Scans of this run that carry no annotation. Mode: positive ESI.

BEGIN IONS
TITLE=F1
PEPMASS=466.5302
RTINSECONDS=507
80.9521 5
83.0851 7
149.1248 6
179.0827 5
199.1163 5
201.1670 5
214.2460 3
215.1822 7
218.1933 4
224.0599 5
241.8745 4
243.2053 4
265.2516 5
301.1944 4
321.2584 6
463.9881 6
464.2803 15
466.5344 100
END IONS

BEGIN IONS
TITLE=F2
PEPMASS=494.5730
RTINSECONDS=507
98.9835 100
99.0809 54
116.9919 42
123.1234 64
131.0797 36
162.0557 35
175.1483 28
244.1771 38
257.1877 45
299.3011 37
340.1606 40
375.2375 27
420.0397 32
435.2034 29
435.3731 46
453.3372 28
492.3040 62
492.5461 53
END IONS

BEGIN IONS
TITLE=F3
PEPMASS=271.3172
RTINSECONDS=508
85.0997 16
268.7216 18
271.3170 100
END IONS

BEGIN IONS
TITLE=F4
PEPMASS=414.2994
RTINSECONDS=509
111.1200 10
133.1032 8
148.1197 10
151.0779 11
157.0999 9
158.0771 9
158.1153 9
175.1440 9
187.1543 8
191.1405 9
211.1432 9
232.1901 8
264.7557 12
320.2110 8
337.2525 8
412.2221 12
412.2897 13
414.3002 100
END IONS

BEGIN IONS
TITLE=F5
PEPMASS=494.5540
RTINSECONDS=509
98.9827 100
116.9973 35
213.1565 18
236.0852 23
268.7872 27
270.2903 15
270.3163 24
284.8150 32
289.2176 18
361.0608 23
433.3324 27
435.3531 19
435.3745 20
454.3322 15
481.3655 15
492.3195 26
492.6004 15
END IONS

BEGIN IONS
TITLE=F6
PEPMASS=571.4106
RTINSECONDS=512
81.0292 27
115.1100 25
117.0892 36
173.1473 35
175.1365 12
185.1396 13
209.8980 12
214.1515 24
231.1886 20
375.2022 12
429.2910 15
511.4002 11
543.2576 12
568.4987 15
568.5854 21
569.3200 11
569.4010 100
571.4084 13
END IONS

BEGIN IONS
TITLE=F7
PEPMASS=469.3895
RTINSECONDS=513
85.1009 8
86.1020 5
137.1339 6
147.0930 8
171.0737 6
193.1559 6
239.1453 4
270.2738 5
302.1544 6
324.2682 6
374.2707 7
407.2368 7
421.3809 6
448.4672 5
466.5374 100
467.2513 8
467.3235 9
467.5380 40
END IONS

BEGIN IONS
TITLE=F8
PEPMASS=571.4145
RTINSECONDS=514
81.0296 33
100.0723 11
109.0992 11
115.1103 19
117.0851 14
173.1517 100
193.1482 11
211.1412 10
301.7169 11
303.2494 14
342.7651 11
347.2566 11
376.3008 12
387.2560 13
441.3437 11
545.1933 12
551.6956 15
569.4096 41
END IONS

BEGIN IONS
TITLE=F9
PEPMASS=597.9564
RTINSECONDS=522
76.0746 49
81.0307 76
87.0436 100
115.1103 46
133.0909 45
145.1079 87
157.1211 49
173.1536 93
190.9026 63
214.1541 84
240.0805 66
272.1989 80
272.6995 56
311.2969 54
339.3197 100
339.3466 49
594.6165 70
595.5029 77
END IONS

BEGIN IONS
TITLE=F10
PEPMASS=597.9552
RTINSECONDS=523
87.0434 35
93.9942 19
115.1108 35
117.0887 100
157.1213 28
173.1522 76
175.1302 40
214.1544 47
233.1721 27
244.1663 21
261.2082 26
299.2409 19
310.3130 29
339.3264 44
510.2598 22
541.3892 26
594.2853 19
595.0656 20
END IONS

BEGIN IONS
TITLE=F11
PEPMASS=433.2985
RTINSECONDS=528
85.0934 6
89.0576 6
98.9833 100
115.0736 6
124.0776 5
164.9830 6
167.0689 10
175.1454 5
194.9957 6
195.9933 7
196.9745 6
207.1412 6
213.0036 7
248.0172 5
267.1716 5
283.0787 6
297.1047 5
433.3025 22
END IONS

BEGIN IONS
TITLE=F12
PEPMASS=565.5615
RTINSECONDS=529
87.0443 16
136.0898 20
281.2936 14
282.2780 100
291.2189 16
299.2784 15
309.3233 27
310.3093 81
311.2933 34
327.3391 52
344.2567 16
344.2962 14
357.8558 15
389.2648 15
516.3170 24
547.4759 14
562.3688 17
563.3839 34
END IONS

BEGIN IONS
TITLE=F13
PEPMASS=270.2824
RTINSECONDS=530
81.0703 53
85.0988 98
113.1347 58
171.1210 73
177.1036 100
228.2262 53
251.1937 55
255.1161 55
END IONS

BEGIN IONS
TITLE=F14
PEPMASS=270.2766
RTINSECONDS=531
85.1035 32
226.2519 26
235.1666 20
270.2783 100
END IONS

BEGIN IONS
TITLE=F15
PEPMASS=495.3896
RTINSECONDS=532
98.9826 100
108.0437 12
116.9962 11
120.0627 14
175.1440 22
197.1342 10
211.1709 17
249.1244 11
253.0312 11
267.1692 12
284.8212 13
371.0815 12
433.4066 11
435.3580 54
449.4433 15
457.3409 13
492.3132 10
493.2064 11
END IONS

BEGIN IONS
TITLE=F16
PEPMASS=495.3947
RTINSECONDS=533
98.9555 6
98.9834 100
111.1145 4
116.9884 4
159.1179 6
267.1765 8
283.2672 6
284.8132 6
337.8473 6
365.1650 6
421.2176 4
434.4530 4
435.0659 5
435.3513 20
439.8357 4
457.3565 9
487.3342 5
492.5237 7
END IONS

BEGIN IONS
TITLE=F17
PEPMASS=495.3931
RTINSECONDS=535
98.9832 100
116.9911 4
133.0859 7
187.0250 6
212.1330 6
217.0202 5
218.0912 6
267.1636 23
269.2960 6
283.2573 5
284.8206 7
297.1484 6
435.3565 21
453.3320 12
455.3488 8
457.3340 10
475.3936 6
493.2148 9
END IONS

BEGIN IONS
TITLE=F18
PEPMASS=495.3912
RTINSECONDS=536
98.9830 100
116.9932 22
134.0864 5
162.9075 4
165.8036 6
205.2293 4
235.1280 5
267.1732 21
363.1770 7
376.2145 5
391.2387 4
435.3179 4
435.3597 36
436.3625 8
457.3341 10
481.3587 5
492.3110 9
493.5463 16
END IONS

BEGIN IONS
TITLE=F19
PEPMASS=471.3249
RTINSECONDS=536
145.0818 9
199.0572 6
237.0976 10
267.8708 5
284.8112 7
450.3313 7
468.5383 14
469.3467 6
469.5361 8
471.3299 100
END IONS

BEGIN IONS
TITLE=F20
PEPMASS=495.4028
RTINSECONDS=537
98.9828 100
190.9701 5
267.1714 19
270.3152 8
315.2771 5
349.3379 6
379.2016 4
421.2393 4
430.3746 6
435.3569 26
436.3595 6
450.3133 6
457.6959 7
478.2838 5
492.2936 4
493.1779 5
493.2317 7
493.5552 7
END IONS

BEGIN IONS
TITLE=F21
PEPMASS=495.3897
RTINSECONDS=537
87.0445 9
98.9842 100
109.0986 5
116.9967 14
133.0973 5
147.1184 4
187.0350 6
195.1175 5
261.0678 7
267.1679 31
283.1700 6
283.2711 8
284.8149 7
435.3623 48
436.3693 6
451.0515 6
492.5530 8
493.5439 9
END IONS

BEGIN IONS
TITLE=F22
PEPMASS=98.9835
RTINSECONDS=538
80.9719 9
98.9829 100
END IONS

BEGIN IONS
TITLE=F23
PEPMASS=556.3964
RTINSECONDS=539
81.0315 14
117.0882 100
121.0996 10
124.0856 52
125.0861 15
133.0857 10
149.0452 10
165.1538 11
175.1353 21
198.1234 10
204.1485 11
233.1723 58
255.1608 11
260.1632 11
291.2116 19
389.2569 12
539.2457 10
554.4380 21
END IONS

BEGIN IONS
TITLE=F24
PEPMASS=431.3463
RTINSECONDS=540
80.9765 5
85.1033 4
95.0831 5
98.9830 100
116.9925 11
129.0535 5
151.0727 4
158.0791 3
165.0898 3
194.0859 4
197.0034 3
267.1713 8
412.2840 3
414.3073 8
415.3170 3
429.2841 10
429.3182 12
429.3827 9
END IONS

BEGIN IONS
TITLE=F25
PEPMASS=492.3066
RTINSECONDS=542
91.0691 12
98.9827 100
116.9930 12
158.1250 9
165.0900 10
218.0834 15
236.0938 10
242.2850 13
243.1968 10
255.1858 8
267.1691 22
285.1781 8
298.8236 10
340.2696 10
362.0620 9
430.3096 10
435.3620 69
453.3344 13
END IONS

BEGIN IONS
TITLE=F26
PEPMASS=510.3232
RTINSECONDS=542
135.1053 5
176.9651 4
177.1112 7
183.9490 4
243.2070 4
256.2669 12
267.1744 3
283.2612 4
284.8141 4
298.1132 4
300.2740 6
468.3489 3
492.3111 7
494.1454 4
508.3414 6
508.4260 5
508.5465 100
510.3163 6
END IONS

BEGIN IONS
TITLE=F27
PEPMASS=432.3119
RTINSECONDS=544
98.9833 100
116.9928 10
267.1677 4
414.2999 11
430.2794 1
END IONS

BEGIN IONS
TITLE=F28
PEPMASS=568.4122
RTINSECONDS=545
117.0883 2
175.1317 3
281.2948 19
282.2786 78
283.2811 25
284.2929 2
299.3065 18
300.3033 4
309.3249 17
310.3097 100
311.3120 26
312.3187 2
327.3392 14
328.3395 2
565.3197 2
565.5643 83
566.0458 2
566.5681 38
END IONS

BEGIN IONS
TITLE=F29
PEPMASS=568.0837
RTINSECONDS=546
87.0412 2
175.1286 3
233.1780 3
281.2946 10
282.2340 2
282.2785 82
283.2818 14
299.3001 7
309.3235 9
310.3098 100
311.3113 19
312.3175 2
327.3340 13
328.3440 7
565.4938 2
565.5660 64
565.9226 2
566.5670 30
END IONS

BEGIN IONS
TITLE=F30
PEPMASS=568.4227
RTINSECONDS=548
117.0918 11
146.1113 4
175.1330 8
233.1765 5
281.2964 11
282.2795 100
282.8651 3
283.2830 18
299.3060 22
300.3082 9
309.3258 15
310.3105 96
311.3135 22
312.3190 7
327.3361 11
328.3383 6
565.5657 88
566.5719 55
END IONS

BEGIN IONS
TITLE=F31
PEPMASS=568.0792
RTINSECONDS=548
117.0915 5
175.1311 6
233.1721 3
281.2965 8
282.2795 100
283.2794 18
284.2868 5
299.3016 19
300.3070 3
309.3254 30
310.3101 92
311.3123 29
312.3208 3
327.3374 18
328.3344 6
565.3293 3
565.5649 79
566.5714 37
END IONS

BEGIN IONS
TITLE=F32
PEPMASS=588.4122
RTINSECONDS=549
118.0923 42
175.1346 78
186.1237 100
206.1383 34
215.1487 48
233.1755 54
244.1667 44
247.8302 45
274.0623 32
355.2529 32
487.3366 33
496.8345 37
558.0107 44
578.9866 49
585.3517 55
586.0643 65
586.4239 35
588.4197 85
END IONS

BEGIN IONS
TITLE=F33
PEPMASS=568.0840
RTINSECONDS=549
117.0894 4
175.1345 5
191.1225 3
281.2974 11
282.2791 99
283.2818 22
284.2853 3
299.3046 25
300.3053 3
309.3245 16
310.2658 4
310.3103 100
311.3110 24
312.3113 5
327.3352 28
565.4111 2
565.5671 66
566.5695 24
END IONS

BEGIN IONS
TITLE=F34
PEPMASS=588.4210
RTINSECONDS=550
117.0898 100
121.0674 38
175.1351 49
176.1380 30
186.1214 38
229.9352 37
233.1732 57
244.1703 36
245.1721 53
255.1602 52
257.1510 42
309.2767 34
310.2984 45
389.2566 35
409.2647 31
431.2964 30
439.2995 54
553.8693 34
END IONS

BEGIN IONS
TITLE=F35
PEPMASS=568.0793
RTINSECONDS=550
80.0544 3
117.0887 13
118.0959 3
146.1115 3
157.1203 3
175.1319 7
281.2941 14
282.2774 76
283.2842 16
299.3016 12
300.3026 6
309.3263 9
310.3094 67
311.3153 21
312.3231 4
327.3365 13
565.5682 100
566.5729 32
END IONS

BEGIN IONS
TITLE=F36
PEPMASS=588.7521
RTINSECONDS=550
81.0286 100
108.0821 70
117.0884 79
118.0921 52
135.1062 44
151.1113 72
177.0554 48
226.9934 42
256.0751 39
302.7160 80
314.2077 51
342.2043 44
429.2743 45
438.2993 49
496.3377 52
531.2545 54
586.0338 58
586.8907 41
END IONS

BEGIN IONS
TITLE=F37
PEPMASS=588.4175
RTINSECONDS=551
81.0320 86
89.0624 32
175.1315 49
186.1314 100
233.1734 33
247.8321 35
273.1967 49
276.2472 40
286.8586 48
292.3052 43
301.2729 38
305.8700 41
369.2106 31
476.4226 30
488.3254 40
571.3030 34
586.0361 53
588.4115 40
END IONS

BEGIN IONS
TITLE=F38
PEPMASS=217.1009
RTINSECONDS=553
130.0342 5
134.0753 7
158.0993 7
163.1260 10
213.8984 11
217.1024 100
END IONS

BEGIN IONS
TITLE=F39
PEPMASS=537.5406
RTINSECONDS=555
87.0440 18
184.9260 6
198.9011 6
219.2147 7
223.0565 13
271.1760 10
282.2778 100
283.2822 18
294.2570 13
299.3022 19
304.0169 7
309.1121 8
371.0974 7
386.1259 14
493.5112 7
497.2689 10
535.3286 11
537.5384 33
END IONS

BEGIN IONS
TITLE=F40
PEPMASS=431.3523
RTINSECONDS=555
98.9834 100
116.9926 6
149.0966 6
165.0897 24
167.0663 17
177.0900 7
179.0695 5
189.0901 6
193.0832 5
207.1019 5
207.1344 6
219.1357 6
233.1514 10
245.1509 5
247.1667 5
429.2824 16
429.3662 28
431.3572 54
END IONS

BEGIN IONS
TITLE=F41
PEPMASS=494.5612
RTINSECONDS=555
98.0551 3
98.9831 86
105.0728 3
187.0337 5
192.1263 2
193.0163 4
203.1234 2
239.1470 4
267.1341 4
267.1778 8
283.2581 5
435.3529 8
453.2879 3
453.3259 6
454.3454 5
477.2933 3
491.2990 5
494.5665 100
END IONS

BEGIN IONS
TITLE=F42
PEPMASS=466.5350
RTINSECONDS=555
98.9793 2
113.0954 3
126.0236 3
132.1013 3
224.1369 4
227.0419 3
227.2084 3
242.2895 5
267.1436 3
291.2114 3
348.1726 3
348.2260 3
421.3680 4
427.0640 2
427.2877 4
447.3826 5
464.3112 3
466.5355 100
END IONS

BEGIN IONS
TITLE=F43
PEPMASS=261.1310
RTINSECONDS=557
165.0846 6
189.1046 6
203.1749 4
246.2292 5
261.1283 100
END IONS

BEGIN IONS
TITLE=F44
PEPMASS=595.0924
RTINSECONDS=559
87.0452 15
89.0620 14
115.0766 19
117.0910 100
175.1310 64
186.1219 19
187.1322 20
196.1395 12
215.1441 17
221.1598 12
233.1707 31
236.2368 32
262.1977 20
273.1852 17
309.3212 26
310.3075 33
311.3053 18
327.3367 17
END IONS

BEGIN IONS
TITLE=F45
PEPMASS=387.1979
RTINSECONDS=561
177.1140 13
178.1190 6
191.1873 6
206.1956 6
239.2644 6
249.1454 4
284.8221 4
332.1831 4
341.1954 24
347.0343 5
385.2577 23
385.3036 5
387.1974 100
END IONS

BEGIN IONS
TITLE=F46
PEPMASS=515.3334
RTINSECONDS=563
139.9391 48
169.9196 32
171.1393 48
181.9468 48
190.9023 100
191.1803 38
193.1318 39
194.9700 30
279.0841 37
285.1818 31
299.1850 27
332.3243 41
373.1798 30
381.7892 42
427.2782 32
469.3206 42
488.4756 45
512.4170 31
END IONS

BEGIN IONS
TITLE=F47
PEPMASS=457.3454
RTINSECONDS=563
170.9629 7
172.0189 6
283.1430 6
284.8049 6
289.1316 8
315.1784 5
404.3472 7
454.5168 6
455.3312 7
457.3421 100
END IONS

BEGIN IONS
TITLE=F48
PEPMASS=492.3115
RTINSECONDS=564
93.0646 10
98.9842 100
116.9958 12
133.1010 7
136.0387 9
195.0771 7
215.1779 9
233.1835 9
236.2274 8
267.1750 17
297.2679 8
339.2658 8
345.9547 9
435.3596 25
438.0175 8
444.3951 8
487.8065 10
492.3135 30
END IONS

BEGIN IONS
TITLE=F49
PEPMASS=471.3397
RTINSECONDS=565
133.0617 52
133.0870 26
192.8999 40
201.1498 46
257.2237 37
285.2386 60
304.9403 35
348.2308 52
351.1772 40
423.7759 37
425.3352 40
427.2115 25
428.0202 31
468.3509 37
468.3828 43
468.5491 100
469.2351 43
END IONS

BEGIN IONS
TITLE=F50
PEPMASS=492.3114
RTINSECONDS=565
98.9820 100
116.9973 10
136.0387 11
157.1247 8
173.1308 9
176.1615 12
199.1568 8
218.0822 8
228.0848 8
234.1168 8
257.1848 8
259.0627 9
259.1547 9
277.1291 8
300.2913 8
318.1650 7
435.3562 38
489.3461 15
END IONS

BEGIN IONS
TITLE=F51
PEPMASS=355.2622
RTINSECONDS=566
75.0415 54
80.9476 60
137.0971 66
151.0782 74
159.1167 52
161.1271 62
187.1441 52
199.1474 56
211.1487 48
215.1762 80
226.1662 60
234.1377 50
237.9670 92
242.1988 58
245.1540 50
261.1811 100
310.3076 54
353.2560 70
END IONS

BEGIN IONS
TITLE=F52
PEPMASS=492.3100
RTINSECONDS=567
97.0159 10
98.9830 100
137.0959 11
147.1149 14
152.0327 13
154.0897 10
177.1265 14
189.0360 9
216.1839 9
223.8816 11
225.1636 10
267.1691 20
277.2382 11
331.2695 9
339.2628 19
342.1633 9
435.3581 24
492.3105 70
END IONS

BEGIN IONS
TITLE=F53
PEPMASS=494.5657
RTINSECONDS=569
85.1038 3
87.0467 4
98.9833 41
107.0918 3
133.0846 4
136.0378 3
267.1667 5
268.1741 4
295.2432 4
336.8016 4
423.4347 3
435.3614 15
436.3554 7
437.0113 4
453.3351 3
463.4533 4
492.3192 8
494.5703 100
END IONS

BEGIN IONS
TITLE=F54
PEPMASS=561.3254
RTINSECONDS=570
124.0847 32
181.0852 7
183.0632 7
262.2548 12
264.2733 14
265.2903 8
282.2841 16
310.3075 24
344.3404 9
516.3250 9
526.4865 10
544.5243 7
558.3633 9
558.4069 10
559.1188 7
559.3779 100
559.5316 13
561.3239 46
END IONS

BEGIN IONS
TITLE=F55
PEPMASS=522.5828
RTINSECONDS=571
98.9807 95
123.0820 51
158.1257 41
190.9054 100
191.9005 39
208.9097 52
209.1291 44
236.2305 52
285.0126 49
331.0646 57
355.0463 52
379.3369 44
399.2519 49
480.3315 64
507.4671 43
519.3567 41
519.4923 62
520.4957 49
END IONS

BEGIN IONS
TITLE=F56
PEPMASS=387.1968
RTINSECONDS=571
81.0695 6
83.0838 8
121.0978 8
155.0528 5
175.1449 4
225.0402 5
280.9820 5
283.1520 5
339.3345 6
341.1937 21
385.1785 4
385.2075 9
385.2572 33
387.1982 100
END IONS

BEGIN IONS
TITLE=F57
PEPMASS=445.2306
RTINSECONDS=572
108.0868 12
139.1154 12
175.1027 15
204.1048 10
248.9473 7
275.8808 11
278.0950 9
291.1928 8
298.3145 11
304.1517 6
341.1848 6
357.1797 7
399.2408 18
400.2438 10
427.3143 8
429.0851 10
443.2927 44
443.3318 100
END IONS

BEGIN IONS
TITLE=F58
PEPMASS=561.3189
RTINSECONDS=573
124.0840 33
128.0679 11
138.1100 10
157.1178 7
235.1608 7
264.2701 9
282.2744 11
309.3287 8
310.3122 26
351.1158 7
469.2573 7
515.3178 9
526.5055 7
558.4030 7
559.3198 8
559.3832 100
559.5073 37
561.3217 87
END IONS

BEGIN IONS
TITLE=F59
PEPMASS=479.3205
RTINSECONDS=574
98.9851 100
215.1665 6
239.1311 10
257.2650 9
267.1726 58
311.1382 17
326.2238 8
421.2279 10
433.1796 6
435.3649 14
444.2906 10
479.3246 83
END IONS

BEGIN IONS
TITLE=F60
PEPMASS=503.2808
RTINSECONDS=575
95.0843 6
115.0786 9
145.1038 5
165.0717 8
168.0780 5
170.9354 5
199.1653 5
247.1263 6
289.2774 5
348.9754 8
437.0917 9
446.2885 5
457.2734 13
478.3978 4
500.3466 10
501.2695 10
501.3404 22
503.2807 100
END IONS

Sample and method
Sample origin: Homo sapiens
Instrument: maXis impact HD
Preparation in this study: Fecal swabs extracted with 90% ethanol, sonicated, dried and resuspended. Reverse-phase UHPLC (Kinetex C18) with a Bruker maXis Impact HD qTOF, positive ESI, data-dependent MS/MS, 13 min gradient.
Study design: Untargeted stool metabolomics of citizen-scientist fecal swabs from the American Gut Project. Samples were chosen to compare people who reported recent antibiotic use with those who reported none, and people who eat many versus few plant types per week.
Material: stool (fecal swab)
Method: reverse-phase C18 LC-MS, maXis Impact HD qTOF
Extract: 90% ethanol-water
Data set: American Gut Phase 1 - Metabolomics
Repository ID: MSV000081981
